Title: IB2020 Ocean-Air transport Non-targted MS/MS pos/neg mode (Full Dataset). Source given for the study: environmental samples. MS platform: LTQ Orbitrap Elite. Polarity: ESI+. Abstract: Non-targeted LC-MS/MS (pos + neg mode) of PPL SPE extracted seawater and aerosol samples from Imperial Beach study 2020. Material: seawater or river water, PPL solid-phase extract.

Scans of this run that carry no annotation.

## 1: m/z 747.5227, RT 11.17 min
747.5198 (100)

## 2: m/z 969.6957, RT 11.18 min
967.6865 (100), 967.8576 (4), 969.6925 (81)

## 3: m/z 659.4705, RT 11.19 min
659.4678 (100)

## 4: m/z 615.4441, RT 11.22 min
615.4420 (100), 615.5670 (3)

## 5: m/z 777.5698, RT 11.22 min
777.5669 (100)

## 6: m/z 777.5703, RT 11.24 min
777.5663 (100)

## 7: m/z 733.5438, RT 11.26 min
733.5404 (100), 733.6562 (3), 733.7025 (3)

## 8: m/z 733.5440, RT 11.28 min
733.5413 (100), 733.6568 (3), 733.7032 (3)

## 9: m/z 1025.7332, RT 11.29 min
1025.7289 (100), 1025.9169 (3), 1025.9963 (3)

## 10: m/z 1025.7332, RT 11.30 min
1025.7283 (100), 1025.9067 (6), 1025.9958 (4)

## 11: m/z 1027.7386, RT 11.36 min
1025.7274 (100), 1027.7329 (81)

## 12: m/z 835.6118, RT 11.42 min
835.6074 (100), 835.7433 (4), 835.8035 (4)

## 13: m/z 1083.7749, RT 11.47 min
1083.7699 (100), 1083.9689 (3), 1084.0579 (4)

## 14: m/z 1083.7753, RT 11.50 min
1083.7690 (100), 1083.9706 (4), 1084.0571 (4)

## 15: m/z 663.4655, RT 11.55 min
311.2939 (1), 663.4627 (100)

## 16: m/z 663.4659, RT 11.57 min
311.2932 (1), 663.4626 (100)

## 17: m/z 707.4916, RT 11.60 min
707.4888 (100)

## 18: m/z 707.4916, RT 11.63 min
707.4883 (100)

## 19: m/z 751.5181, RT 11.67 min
751.5140 (100)

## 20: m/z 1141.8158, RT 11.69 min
103.9826 (1), 120.1391 (1), 339.2009 (1), 475.3212 (1), 1141.8097 (100)

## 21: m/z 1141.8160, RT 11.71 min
226.0528 (1), 1141.8090 (100)

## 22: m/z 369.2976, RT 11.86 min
368.4244 (15), 369.2965 (100), 369.4260 (6)

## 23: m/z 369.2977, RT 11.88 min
368.4245 (13), 369.2966 (100), 369.4264 (5)

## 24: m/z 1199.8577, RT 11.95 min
52.9126 (1), 72.9514 (1), 202.1377 (1), 207.2070 (1), 222.7718 (1), 277.3006 (1), 306.0045 (1), 306.9774 (1), 665.0150 (1), 769.9091 (1), 1127.0687 (1), 1199.8518 (100)

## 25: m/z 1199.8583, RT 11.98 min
50.0342 (1), 51.9340 (1), 64.0474 (1), 72.0126 (1), 72.0883 (1), 113.1281 (1), 129.0363 (1), 184.1066 (1), 197.1503 (1), 216.8222 (1), 272.0337 (1), 288.8382 (1), 290.0343 (1), 369.2850 (1), 399.7176 (1), 429.1200 (1), 786.5626 (1), 857.3799 (1), 865.0988 (1), 1013.6243 (1), 1199.8506 (100)

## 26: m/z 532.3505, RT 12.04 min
531.3846 (12), 532.3880 (100)

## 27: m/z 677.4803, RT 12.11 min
677.4777 (100)

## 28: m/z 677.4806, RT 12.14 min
677.4776 (100), 677.5766 (3), 677.6208 (3)

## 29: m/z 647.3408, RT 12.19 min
527.3892 (3), 528.3933 (1), 567.3835 (1), 647.3387 (100)

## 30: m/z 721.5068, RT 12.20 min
721.5032 (100), 721.6622 (3)

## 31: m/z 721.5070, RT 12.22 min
721.5037 (100), 721.6129 (3), 721.6625 (3)

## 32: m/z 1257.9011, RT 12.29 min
54.9362 (1), 66.0421 (1), 74.9654 (1), 150.1704 (1), 152.8486 (1), 173.0712 (1), 204.8153 (1), 246.7773 (1), 285.9198 (1), 418.0472 (1), 485.8821 (1), 492.5072 (1), 530.8012 (1), 551.9296 (1), 581.1274 (1), 628.4890 (1), 646.4742 (1), 1051.9580 (2), 1113.9517 (2), 1211.3147 (1), 1257.8921 (100)

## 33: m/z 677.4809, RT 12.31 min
677.4781 (100), 677.5773 (3), 677.6218 (3)

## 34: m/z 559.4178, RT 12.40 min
559.2992 (10), 559.4151 (100)

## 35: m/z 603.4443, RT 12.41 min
483.3623 (1), 603.4410 (100)

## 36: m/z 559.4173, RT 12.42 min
559.2983 (12), 559.4149 (100)

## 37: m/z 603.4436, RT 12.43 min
483.3635 (1), 603.4410 (100)

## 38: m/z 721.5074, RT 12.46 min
721.3675 (13), 721.5021 (100), 721.6116 (3), 721.6622 (4)

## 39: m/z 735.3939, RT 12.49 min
73.8973 (41), 115.0613 (50), 117.1018 (47), 125.1438 (50), 125.8739 (46), 183.1059 (50), 194.8179 (45), 300.1485 (48), 457.3484 (46), 510.3278 (49), 615.4349 (100)

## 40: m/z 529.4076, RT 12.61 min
528.3937 (1), 529.4052 (100)

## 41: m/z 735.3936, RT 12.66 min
210.2544 (30), 280.1619 (24), 309.2794 (36), 615.4475 (100), 616.4390 (73), 630.2054 (25), 732.2151 (23)

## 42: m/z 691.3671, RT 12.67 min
171.9300 (2), 307.2632 (6), 309.2485 (3), 309.2773 (100), 310.2826 (4), 311.2937 (12), 449.2935 (5), 450.3007 (12), 451.3046 (2), 468.7915 (2), 571.4179 (10), 572.4175 (5)

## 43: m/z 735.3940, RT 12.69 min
55.0765 (28), 59.8861 (29), 83.9791 (34), 97.0218 (29), 142.1150 (27), 143.9544 (27), 205.8273 (35), 227.1984 (33), 250.2734 (29), 264.2505 (28), 271.2638 (32), 315.1878 (30), 348.3770 (27), 353.3378 (34), 376.7437 (31), 402.1118 (46), 474.3721 (30), 502.5306 (29), 527.8223 (29), 543.9540 (33), 615.4291 (100), 616.4321 (76)

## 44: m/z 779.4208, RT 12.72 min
659.4667 (2), 779.4167 (100)

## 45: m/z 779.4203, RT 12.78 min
659.4636 (2), 660.4583 (1), 708.4390 (1), 779.4166 (100)

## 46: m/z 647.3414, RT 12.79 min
84.0803 (4), 137.0685 (1), 295.2630 (1), 297.2787 (1), 309.2780 (1), 383.3257 (1), 385.3412 (1), 527.3895 (3), 528.3962 (1), 647.3339 (100)

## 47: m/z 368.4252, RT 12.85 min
324.3250 (2), 368.4236 (100)

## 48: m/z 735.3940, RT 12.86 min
615.4402 (2), 616.4475 (1), 735.3921 (100)

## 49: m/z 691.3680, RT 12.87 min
571.4147 (100), 572.4158 (50), 575.3013 (18)

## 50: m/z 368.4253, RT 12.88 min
324.3249 (1), 368.4234 (100)

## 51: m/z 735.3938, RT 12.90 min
615.4396 (3), 616.4440 (1), 735.3915 (100)

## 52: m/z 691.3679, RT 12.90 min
349.1593 (23), 524.1571 (21), 571.4151 (100), 572.4105 (67)

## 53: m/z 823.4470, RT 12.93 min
152.1351 (1), 283.2615 (1), 564.3138 (1), 703.4910 (2), 704.4846 (1), 823.4415 (100)

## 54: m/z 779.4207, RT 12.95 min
659.4670 (2), 660.4645 (1), 779.4164 (100)

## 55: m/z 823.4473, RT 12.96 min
688.2699 (1), 703.4943 (2), 823.4422 (100)

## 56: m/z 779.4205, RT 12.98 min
659.4678 (2), 660.4611 (1), 779.4160 (100)

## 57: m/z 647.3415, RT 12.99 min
137.0678 (1), 295.2607 (1), 309.2763 (1), 405.2676 (1), 527.3896 (3), 528.3931 (1), 567.3766 (1), 647.3386 (100)

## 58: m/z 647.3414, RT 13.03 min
309.2779 (1), 527.3882 (4), 528.3920 (1), 647.3380 (100)

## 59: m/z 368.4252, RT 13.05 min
324.3244 (1), 368.4234 (100)

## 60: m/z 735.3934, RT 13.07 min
309.2756 (1), 323.7177 (1), 449.2930 (1), 455.3257 (1), 615.4409 (3), 616.4481 (2), 735.3919 (100)

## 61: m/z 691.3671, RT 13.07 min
307.2621 (6), 309.2775 (71), 310.2812 (3), 311.2933 (10), 571.4147 (4), 572.4193 (2), 691.3647 (100)

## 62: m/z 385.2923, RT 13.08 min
97.0641 (2), 109.0641 (2), 367.3347 (1), 385.2909 (100)

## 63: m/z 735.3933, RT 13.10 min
425.2661 (1), 455.3319 (1), 615.4385 (2), 616.4450 (1), 735.3912 (100)
